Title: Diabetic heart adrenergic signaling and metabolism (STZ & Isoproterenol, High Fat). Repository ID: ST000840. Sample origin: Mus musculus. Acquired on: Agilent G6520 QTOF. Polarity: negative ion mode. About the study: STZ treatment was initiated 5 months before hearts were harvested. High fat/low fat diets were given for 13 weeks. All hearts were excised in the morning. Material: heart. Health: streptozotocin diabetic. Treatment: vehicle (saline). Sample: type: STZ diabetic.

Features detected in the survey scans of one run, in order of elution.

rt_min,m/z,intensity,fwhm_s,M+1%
21.80,357.062,2.8e3,8,-
21.83,637.088,1.7e3,5,-
21.83,983.962,1.0e3,53,-
21.83,487.265,9.1e2,8,-
21.85,227.054,2.0e3,9,-
21.85,279.996,1.2e3,10,-
21.85,388.974,1.2e3,9,-
21.87,132.021,4.1e3,8,-
21.87,168.019,2.9e3,8,-
21.87,303.070,2.3e3,8,-
21.87,114.996,1.4e3,7,-
21.87,646.092,8.8e2,7,-
21.88,96.002,1.6e3,7,-
21.88,311.033,1.6e3,8,-
21.88,325.091,1.4e3,7,-
21.88,173.045,1.2e3,6,-
21.90,588.120,2.8e3,6,-
21.90,684.109,1.9e3,10,-
21.90,422.070,1.2e3,10,-
21.90,397.984,1.2e3,8,-
21.90,331.560,9.3e2,9,-
21.90,259.906,9.0e2,21,-
21.91,330.559,4.6e3,10,36
21.91,202.024,1.6e3,5,-
21.91,246.050,9.9e2,5,-
21.91,366.010,8.4e2,8,-
21.93,435.993,3.7e3,8,25
21.93,597.121,2.7e3,6,-
21.95,513.969,1.4e3,8,-
21.96,686.096,2.1e3,10,30
21.98,156.934,1.1e3,39,-
22.00,338.878,9.1e2,34,-
22.01,487.261,9.7e2,20,-
22.01,259.008,9.0e2,38,-
22.03,275.004,3.2e3,7,-
22.03,233.911,3.1e3,25,-
22.03,352.840,8.4e2,20,-
22.05,288.896,3.3e3,16,-
22.05,262.993,1.5e3,20,-
22.05,123.999,1.2e3,24,-
22.05,260.903,9.2e2,22,-
22.06,665.042,4.2e3,11,21
22.06,234.909,3.1e3,18,-
22.06,210.918,2.1e3,24,-
22.06,310.886,1.9e3,17,-
22.06,364.872,1.7e3,15,-
22.06,332.015,1.5e3,10,-
22.08,687.026,8.4e2,9,-
22.11,208.922,4.0e3,26,16
22.15,157.005,9.4e2,7,-
22.16,385.973,2.1e3,7,-
22.16,307.999,1.4e3,8,-
22.18,464.943,1.5e3,8,-
22.18,580.016,9.4e2,23,-
22.20,579.004,1.9e3,8,-
22.20,116.952,1.5e3,29,-
22.20,187.014,1.0e3,10,-
22.23,176.034,8.6e2,88,-
22.25,147.020,2.3e3,13,-
22.25,380.973,8.5e2,16,-
22.28,456.949,1.4e3,14,25
22.28,379.972,1.2e3,13,-
22.30,377.978,1.9e3,15,-
22.30,300.002,1.6e3,14,-
22.30,87.002,1.6e3,15,-
22.30,425.074,1.4e3,16,-
22.30,661.049,1.0e3,10,-
22.30,375.953,8.4e2,10,-
22.31,134.028,1.5e3,13,-
22.33,172.995,4.2e3,8,-
22.33,449.932,1.2e3,18,-
22.33,212.989,9.8e2,13,-
22.33,67.014,8.7e2,15,-
22.35,411.059,3.0e3,13,-
22.35,85.023,1.8e3,14,-
22.35,410.067,8.5e2,12,-
22.36,619.996,4.5e3,10,24
22.38,764.021,1.8e3,10,34
22.38,528.905,1.1e3,18,-
22.43,116.948,1.1e3,9,-
22.48,283.249,1.8e3,163,-
22.50,206.955,8.3e2,6,-
22.51,184.974,1.9e3,8,-
22.51,357.069,8.3e2,9,-
22.54,262.994,1.2e3,9,-
22.58,194.899,3.0e3,47,-
22.64,196.964,1.5e3,8,-
22.66,280.222,8.5e2,17,-
22.69,259.008,9.1e2,18,-
22.71,293.876,1.1e3,28,-
22.73,168.981,1.6e3,9,-
22.73,116.951,1.2e3,5,-
22.73,352.840,9.1e2,28,-
22.73,195.894,8.5e2,25,-
22.84,174.944,2.0e3,133,-
22.84,294.978,8.8e2,15,-
22.86,196.894,1.7e3,43,-
22.86,330.901,8.5e2,51,-
22.89,311.892,9.3e2,50,-
22.91,364.872,2.0e3,89,-
22.91,366.872,9.8e2,66,-
22.93,983.965,1.1e3,53,-
22.93,332.844,8.7e2,63,-
22.94,116.952,1.3e3,14,-
22.94,337.880,1.1e3,18,-
22.96,338.880,1.1e3,50,-
23.01,352.840,1.0e3,24,-
23.06,310.886,2.7e3,169,-
23.09,257.911,2.0e3,102,-
23.09,293.878,9.8e2,7,-
23.11,150.962,1.2e3,7,-
23.13,168.972,2.6e3,9,-
23.13,324.921,2.5e3,10,-
23.13,78.953,2.0e3,7,-
23.13,402.973,8.5e2,10,-
23.14,246.945,1.0e3,8,-
23.16,322.913,8.4e2,9,-
23.18,535.063,1.2e3,36,45
23.18,402.896,1.1e3,10,-
23.21,138.931,1.2e3,142,-
23.22,194.902,2.4e3,6,-
23.22,983.962,1.1e3,89,-
23.22,259.009,8.3e2,12,-
23.24,440.854,1.1e3,121,-
23.24,293.879,8.4e2,8,-
23.26,338.877,1.2e3,14,-
23.27,196.892,1.6e3,11,-
23.27,347.022,1.3e3,7,-
23.34,274.868,1.5e3,111,-
23.34,280.221,9.1e2,56,-
23.36,122.960,1.7e3,102,-
23.36,311.889,9.6e2,17,-
23.37,287.895,1.3e3,7,-
23.37,370.852,8.4e2,73,-
23.41,418.092,1.2e3,11,-
23.46,214.902,2.1e3,94,-
23.47,294.877,1.0e3,14,-
23.49,156.935,1.8e3,116,-
23.49,338.879,1.1e3,43,-
23.51,136.928,3.8e3,324,-
23.51,116.952,1.6e3,30,-
23.51,314.890,1.0e3,51,-
23.52,122.960,1.7e3,54,-
23.57,260.905,1.1e3,49,-
23.57,293.877,9.8e2,20,-
23.59,210.919,2.2e3,132,-
23.61,352.844,9.0e2,8,-
23.62,257.909,1.6e3,15,-
23.64,366.870,9.8e2,22,-
23.66,330.902,8.9e2,13,-
23.74,196.893,1.7e3,64,-
23.82,318.868,8.7e2,9,-
23.84,314.891,9.6e2,20,-
23.87,398.990,9.5e2,11,-
23.87,332.843,8.7e2,39,-
23.89,259.006,8.8e2,34,-
23.92,346.038,1.6e3,15,-
23.92,534.785,1.0e3,31,-
23.94,372.952,1.5e3,25,-
23.94,485.957,9.9e2,12,-
23.94,456.811,9.7e2,26,-
23.94,525.955,9.2e2,13,-
23.94,294.875,8.3e2,10,-
23.95,463.956,2.3e3,13,-
23.95,357.072,1.2e3,23,-
23.95,407.994,1.1e3,12,-
23.95,368.981,1.0e3,9,-
23.95,469.961,1.0e3,14,-
23.95,395.849,9.0e2,31,-
23.95,476.818,8.6e2,10,-
23.97,194.899,2.6e3,16,-
23.97,503.978,2.3e3,12,26
23.97,158.916,1.1e3,10,-
23.97,581.948,1.0e3,11,-
23.97,483.958,9.3e2,16,-
23.99,306.061,4.3e3,71,17
23.99,262.991,3.6e3,28,17
23.99,272.869,2.8e3,136,-
23.99,474.822,1.7e3,34,-
23.99,398.842,8.4e2,17,-
24.00,396.847,3.6e3,197,-
24.02,274.865,1.3e3,7,-
24.09,260.906,1.0e3,13,-
24.12,372.955,1.2e3,7,-
24.14,360.953,3.5e3,11,-
24.15,344.992,1.4e3,14,-
24.17,339.974,1.5e3,8,-
24.19,210.919,1.8e3,25,-
24.19,311.890,1.0e3,20,-
24.24,318.866,8.5e2,17,-
24.27,194.894,2.0e3,11,-
24.27,398.846,8.3e2,8,-
24.37,366.872,1.0e3,28,-
24.42,338.881,1.2e3,51,-
24.45,198.943,2.4e3,349,-
24.48,314.890,1.1e3,64,-
24.50,330.900,9.4e2,15,-
24.50,280.221,8.6e2,31,-
24.55,370.851,1.2e3,65,-
24.57,332.843,9.1e2,33,-
